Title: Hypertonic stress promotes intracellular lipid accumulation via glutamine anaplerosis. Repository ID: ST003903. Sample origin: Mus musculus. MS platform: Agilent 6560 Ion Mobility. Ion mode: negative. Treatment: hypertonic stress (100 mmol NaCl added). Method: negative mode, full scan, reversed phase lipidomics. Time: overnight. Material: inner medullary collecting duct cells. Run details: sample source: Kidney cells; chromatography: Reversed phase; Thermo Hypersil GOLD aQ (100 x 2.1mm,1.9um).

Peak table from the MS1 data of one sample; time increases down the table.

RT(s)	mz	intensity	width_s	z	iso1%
505	582.414	2.0e4	9	1	32
505	286.999	1.1e4	13	-	-
506	379.009	1.1e4	44	-	-
508	387.014	1.0e4	35	-	-
509	495.441	1.4e4	15	1	40
510	165.041	1.1e4	7	-	-
510	245.001	8.6e3	15	-	-
511	304.998	9.2e3	26	-	-
511	441.009	8.6e3	10	-	-
513	273.010	9.8e3	34	-	-
513	230.988	9.5e3	38	-	-
513	263.010	8.0e3	8	-	-
516	244.985	8.7e3	12	-	-
516	463.014	8.1e3	24	-	-
518	287.001	1.1e4	11	-	-
519	336.999	9.2e3	7	-	-
519	267.002	8.5e3	9	-	-
520	305.021	8.8e3	26	-	-
522	254.988	1.1e4	13	-	-
522	232.985	9.1e3	77	-	-
522	233.004	7.7e3	21	-	-
523	241.008	1.1e4	177	-	-
523	251.004	8.4e3	16	-	-
524	369.004	1.1e4	57	-	-
524	377.008	8.5e3	9	-	-
524	347.004	8.4e3	8	-	-
525	593.406	1.1e4	10	-	-
525	473.016	1.0e4	170	-	-
525	297.003	9.7e3	47	-	-
525	695.637	8.2e3	4	-	-
526	242.992	1.1e4	21	-	-
526	808.534	9.7e3	20	-	-
527	337.009	9.4e3	19	-	-
527	461.020	9.3e3	174	-	-
527	431.228	8.8e3	21	-	-
527	931.058	7.6e3	308	-	-
528	1269.765	1.8e4	6	1	81
528	185.028	1.2e4	14	-	-
528	395.243	1.0e4	5	-	-
528	317.160	9.8e3	33	-	-
528	489.272	9.5e3	14	-	-
528	349.005	9.0e3	26	-	-
528	1286.756	8.9e3	4	-	-
528	158.977	8.5e3	26	-	-
528	523.472	8.5e3	26	-	-
528	129.976	7.9e3	7	-	-
528	111.045	7.8e3	27	-	-
528	357.190	7.6e3	33	-	-
528	403.197	7.6e3	16	-	-
528	551.468	7.5e3	17	-	-
529	173.045	1.2e4	13	-	-
529	575.029	1.0e4	218	-	-
529	413.017	9.5e3	11	-	-
529	761.044	9.3e3	319	-	-
529	485.017	9.0e3	72	-	-
529	459.228	8.9e3	15	-	-
529	827.049	8.5e3	319	-	-
529	387.202	8.2e3	28	-	-
529	299.150	8.1e3	57	-	-
529	415.233	8.0e3	15	-	-
529	913.061	7.8e3	27	-	-
529	185.082	7.7e3	21	-	-
530	165.019	1.7e4	9	-	-
530	139.006	9.7e3	7	-	-
530	905.056	9.2e3	239	-	-
530	553.481	9.1e3	13	-	-
530	781.046	8.9e3	298	-	-
530	273.015	8.1e3	5	-	-
530	345.155	8.0e3	10	-	-
530	272.996	7.6e3	5	-	-
531	369.009	1.0e4	10	-	-
531	127.040	9.4e3	28	-	-
531	403.015	9.0e3	15	-	-
531	409.012	8.8e3	55	-	-
531	859.052	8.0e3	156	-	-
531	865.053	7.7e3	201	-	-
532	411.014	9.8e3	36	-	-
532	505.331	8.4e3	5	-	-
533	818.554	7.9e3	25	-	-
535	834.550	1.4e4	28	1	57
535	359.003	1.1e4	102	-	-
535	267.000	8.5e3	14	-	-
536	385.011	1.1e4	49	-	-
536	329.006	1.0e4	107	-	-
536	441.013	9.4e3	81	-	-
538	469.020	1.1e4	170	-	-
539	335.005	9.7e3	53	-	-
540	463.018	1.1e4	276	-	-
540	345.008	9.8e3	80	-	-
540	218.999	7.7e3	15	-	-
541	162.983	1.0e4	113	-	-
541	337.010	9.1e3	11	-	-
542	254.988	1.2e4	40	-	-
542	228.991	1.0e4	212	-	-
543	447.019	1.1e4	212	-	-
543	245.003	1.0e4	8	-	-
543	244.985	9.2e3	8	-	-
543	305.020	8.9e3	7	-	-
543	267.005	8.7e3	9	-	-
544	465.431	2.0e4	15	-	-
544	451.016	1.2e4	32	-	-
544	443.017	1.0e4	82	-	-
544	295.002	8.7e3	13	-	-
545	369.006	1.2e4	6	-	-
545	264.991	9.5e3	27	-	-
546	277.009	7.9e3	7	-	-
547	281.001	1.3e4	32	-	-
547	276.992	9.9e3	7	-	-
547	599.024	8.4e3	16	-	-
548	255.001	8.5e3	10	-	-
549	292.998	7.8e3	10	-	-
550	624.424	2.2e4	9	1	36
552	242.990	1.1e4	11	-	-
554	677.434	1.2e4	8	1	62
555	369.301	1.2e4	10	-	-
555	283.003	1.1e4	39	-	-
557	536.372	1.2e4	8	-	-
557	337.009	9.4e3	5	-	-
559	813.598	9.2e3	7	1	54
559	303.004	8.9e3	47	-	-
560	230.987	9.3e3	40	-	-
560	491.017	9.3e3	7	-	-
561	829.593	1.8e4	10	1	53
561	276.996	1.2e4	92	-	-
561	313.006	1.2e4	156	-	-
561	399.012	1.1e4	106	-	-
561	244.999	1.1e4	46	-	-
561	267.000	1.0e4	22	-	-
561	216.991	9.5e3	76	-	-
561	347.008	9.5e3	277	-	-
561	252.991	7.9e3	87	-	-
561	369.034	7.7e3	16	-	-
562	301.006	1.4e4	184	-	-
562	562.387	1.2e4	16	-	-
562	479.021	1.2e4	314	-	-
562	264.992	1.2e4	37	-	-
562	336.999	1.1e4	8	-	-
562	273.010	1.1e4	39	-	-
562	381.010	1.1e4	227	-	-
562	417.013	1.1e4	290	-	-
562	305.007	1.1e4	28	-	-
562	509.023	1.1e4	321	-	-
562	535.022	1.0e4	206	-	-
562	377.010	9.9e3	45	-	-
562	266.988	9.3e3	9	-	-
562	1144.927	9.0e3	148	-	-
562	267.006	8.3e3	9	-	-
562	212.997	8.1e3	37	-	-
563	280.998	1.4e4	17	-	-
563	286.999	1.3e4	72	-	-
563	437.018	1.2e4	101	-	-
563	224.999	1.1e4	348	-	-
563	365.013	1.1e4	82	-	-
563	219.004	1.0e4	77	-	-
563	407.011	1.0e4	121	-	-
563	282.999	9.7e3	17	-	-
563	303.006	9.6e3	10	-	-
563	265.009	7.6e3	25	-	-
564	383.012	1.4e4	325	-	-
564	465.018	1.3e4	322	-	-
564	242.990	1.2e4	25	-	-
564	304.999	1.2e4	10	-	-
564	397.013	1.1e4	128	-	-
564	305.021	1.1e4	10	-	-
564	274.999	1.0e4	52	-	-
564	443.017	9.9e3	106	-	-
564	255.003	8.6e3	11	-	-
565	413.013	1.2e4	234	-	-
565	325.003	1.0e4	49	-	-
566	427.016	1.0e4	187	-	-
566	263.002	9.9e3	13	-	-
566	836.565	9.6e3	15	-	-
566	441.013	9.2e3	41	-	-
566	820.568	8.6e3	12	-	-
566	199.000	7.6e3	39	-	-
567	207.005	7.6e3	38	-	-
568	317.005	1.3e4	231	-	-
568	337.027	9.7e3	12	-	-
568	255.006	8.8e3	11	-	-
569	381.007	1.1e4	16	-	-
569	279.004	1.0e4	122	-	-
570	862.580	1.4e4	16	1	55
570	549.023	1.1e4	323	-	-
570	471.017	1.1e4	330	-	-
570	839.050	1.0e4	320	-	-
570	721.046	8.1e3	6	-	-
570	867.054	8.1e3	299	-	-
571	481.018	1.1e4	326	-	-
571	595.027	1.1e4	331	-	-
571	577.027	1.1e4	327	-	-
571	627.031	1.1e4	320	-	-
571	517.021	1.1e4	327	-	-
571	587.028	1.0e4	280	-	-
571	778.503	1.0e4	13	-	-
571	733.042	9.9e3	323	-	-
571	539.026	9.8e3	305	-	-
571	479.446	9.8e3	10	-	-
571	685.038	9.7e3	187	-	-
571	695.036	9.7e3	184	-	-
571	409.012	9.7e3	93	-	-
571	343.006	9.6e3	78	-	-
571	729.041	9.5e3	325	-	-
571	553.025	9.1e3	159	-	-
571	315.144	8.2e3	10	-	-
571	965.061	7.6e3	322	-	-
571	923.058	7.5e3	321	-	-
572	495.441	1.5e4	19	-	-
572	715.041	1.2e4	281	-	-
572	561.028	1.1e4	325	-	-
572	421.013	1.1e4	314	-	-
572	495.020	1.1e4	320	-	-
572	527.024	1.1e4	331	-	-
572	643.034	1.1e4	168	-	-
572	661.034	1.1e4	331	-	-
572	541.025	1.1e4	332	-	-
572	691.037	1.0e4	309	-	-
572	737.042	9.7e3	320	-	-
572	775.045	9.6e3	301	-	-
572	751.043	9.6e3	320	-	-
572	815.049	9.4e3	320	-	-
572	849.052	8.8e3	258	-	-
572	871.054	8.4e3	316	-	-
572	861.052	8.3e3	322	-	-
572	891.054	8.3e3	240	-	-
572	939.059	8.1e3	231	-	-
572	233.004	7.9e3	96	-	-
572	889.055	7.9e3	322	-	-
572	909.056	7.8e3	318	-	-
572	957.061	7.8e3	319	-	-
572	963.061	7.7e3	243	-	-
572	945.060	7.6e3	231	-	-
572	997.064	7.6e3	239	-	-
572	762.510	7.6e3	13	-	-
572	453.395	7.6e3	35	-	-
572	917.057	7.5e3	324	-	-
573	185.028	2.1e4	8	-	-
573	865.503	1.5e4	13	1	56
573	537.022	1.2e4	344	-	-
573	185.082	1.1e4	20	-	-
573	435.014	1.1e4	285	-	-
573	703.040	1.0e4	320	-	-
573	769.045	1.0e4	320	-	-
573	523.022	1.0e4	319	-	-
573	689.038	1.0e4	296	-	-
573	801.047	1.0e4	319	-	-
573	621.033	1.0e4	105	-	-
573	373.186	9.8e3	17	-	-
573	127.040	9.8e3	16	-	-
573	571.028	9.7e3	188	-	-
573	403.197	9.6e3	14	-	-
573	823.048	9.6e3	241	-	-
573	731.041	9.5e3	192	-	-
573	681.036	9.2e3	299	-	-
573	111.045	9.1e3	29	-	-
573	785.046	9.1e3	220	-	-
573	789.046	9.0e3	320	2	97
573	835.050	8.8e3	206	-	-
573	325.005	8.8e3	6	-	-
573	943.060	8.7e3	249	-	-
573	841.050	8.7e3	317	-	-
573	415.233	8.6e3	16	-	-
573	925.058	8.5e3	317	-	-
573	865.052	8.4e3	123	-	-
573	809.047	8.4e3	312	-	-
573	881.054	8.4e3	277	-	-
573	875.054	8.3e3	320	-	-
573	959.061	8.0e3	141	-	-
573	231.087	8.0e3	12	-	-
573	941.059	7.7e3	321	-	-
573	921.058	7.6e3	305	-	-
573	989.064	7.5e3	293	-	-
573	667.515	7.5e3	4	-	-
574	311.169	2.2e4	9	-	-
574	1270.761	1.7e4	7	1	92
574	489.272	1.2e4	13	-	-
574	459.229	1.2e4	13	-	-
574	139.007	1.1e4	9	-	-
574	917.540	1.1e4	7	-	-
574	593.513	1.1e4	13	-	-
574	523.472	1.1e4	17	-	-
574	846.586	1.1e4	15	-	-
574	677.035	1.1e4	300	-	-
574	567.025	1.1e4	322	-	-
574	553.481	1.0e4	12	-	-
574	581.025	1.0e4	325	-	-
574	653.036	1.0e4	322	-	-
574	565.518	1.0e4	22	-	-
574	265.148	1.0e4	7	-	-
574	791.045	1.0e4	151	-	-
574	607.032	1.0e4	328	-	-
574	355.285	9.5e3	120	-	-
574	739.042	9.5e3	325	-	-
574	713.038	9.5e3	261	-	-
574	397.207	9.3e3	6	-	-
574	819.049	9.3e3	304	-	-
574	837.049	9.2e3	321	-	-
574	699.039	9.2e3	183	-	-
574	667.036	9.0e3	321	-	-
574	431.228	9.0e3	20	-	-
574	831.050	9.0e3	247	-	-
574	805.047	9.0e3	321	-	-
574	329.160	9.0e3	24	-	-
574	911.057	8.9e3	244	-	-
574	387.202	8.7e3	27	-	-
574	833.051	8.6e3	319	-	-
574	199.001	8.4e3	80	-	-
574	851.051	8.4e3	321	-	-
574	345.155	8.4e3	16	-	-
574	879.054	8.3e3	272	-	-
574	863.053	8.3e3	321	-	-
574	287.116	8.1e3	8	-	-
574	445.243	8.1e3	10	-	-
574	981.062	8.0e3	240	-	-
575	1253.771	1.5e4	5	1	76
575	645.032	1.1e4	241	-	-
575	389.010	1.1e4	271	-	-
575	641.033	1.0e4	331	-	-
575	591.030	1.0e4	322	-	-
575	511.024	1.0e4	289	-	-
575	675.037	1.0e4	330	-	-
575	719.041	1.0e4	158	-	-
575	749.044	9.6e3	320	-	-
575	799.048	9.1e3	322	-	-
575	807.047	8.9e3	320	-	-
575	885.054	8.7e3	240	-	-
575	903.055	8.5e3	323	-	-
575	853.052	8.5e3	320	-	-
575	893.055	8.3e3	236	-	-
575	357.190	8.2e3	22	-	-
575	901.055	8.1e3	307	-	-
575	907.056	8.1e3	319	-	-
575	883.054	8.0e3	320	-	-
575	919.057	7.6e3	201	-	-
576	513.022	1.1e4	322	-	-
576	605.030	1.1e4	248	-	-
576	659.034	1.1e4	327	-	-
576	665.036	1.1e4	279	-	-
576	741.041	1.0e4	320	-	-
576	753.044	1.0e4	319	-	-
576	637.033	1.0e4	328	2	63
576	555.025	1.0e4	267	-	-
576	735.043	1.0e4	242	-	-
576	461.019	9.9e3	73	-	-
576	803.047	9.9e3	318	-	-
576	231.004	9.9e3	21	-	-
576	687.038	9.8e3	328	-	-
576	759.042	9.4e3	324	-	-
576	797.047	9.3e3	306	-	-
576	817.049	8.9e3	325	-	-
576	793.046	8.6e3	316	-	-
576	933.058	8.4e3	245	-	-
576	461.238	8.3e3	9	-	-
576	899.056	8.2e3	318	-	-
576	857.052	8.2e3	283	-	-
576	935.059	8.2e3	241	-	-
576	877.054	7.8e3	326	-	-
576	915.057	7.7e3	323	-	-
577	589.030	1.1e4	323	-	-
577	173.045	1.1e4	15	-	-
577	757.043	1.1e4	217	-	-
577	787.046	1.0e4	240	-	-
577	773.044	9.5e3	322	-	-
577	777.044	9.4e3	247	-	-
577	763.044	9.4e3	297	-	-
577	377.014	8.4e3	9	-	-
577	901.543	8.1e3	8	-	-
577	299.149	7.7e3	18	-	-
578	683.037	1.0e4	303	-	-
578	673.036	1.0e4	319	-	-
578	615.031	1.0e4	312	-	-
578	755.043	1.0e4	321	-	-
578	477.020	9.9e3	270	-	-
578	639.035	9.8e3	172	-	-
578	679.037	9.7e3	320	-	-
578	649.033	9.4e3	245	-	-
578	214.995	8.9e3	60	-	-
578	829.050	8.9e3	292	-	-
578	158.977	8.8e3	8	-	-
578	845.051	8.3e3	318	-	-
578	311.006	8.1e3	64	-	-
578	951.060	7.6e3	321	-	-
579	701.039	9.6e3	330	-	-
579	783.046	9.1e3	132	-	-
579	855.051	9.0e3	146	-	-
579	843.051	9.0e3	249	-	-
580	254.998	8.7e3	12	-	-
580	244.998	8.1e3	5	-	-
580	913.057	7.9e3	138	-	-
581	363.009	1.2e4	283	-	-
581	321.008	1.1e4	183	-	-
581	273.011	1.1e4	15	-	-
581	263.004	9.1e3	38	-	-
581	407.011	8.8e3	31	-	-
582	283.004	9.1e3	9	-	-
582	327.001	9.1e3	5	-	-
582	219.000	8.5e3	10	-	-
583	293.001	9.1e3	29	-	-
583	257.005	8.6e3	6	-	-
583	216.991	8.4e3	87	-	-
584	615.027	8.2e3	6	-	-
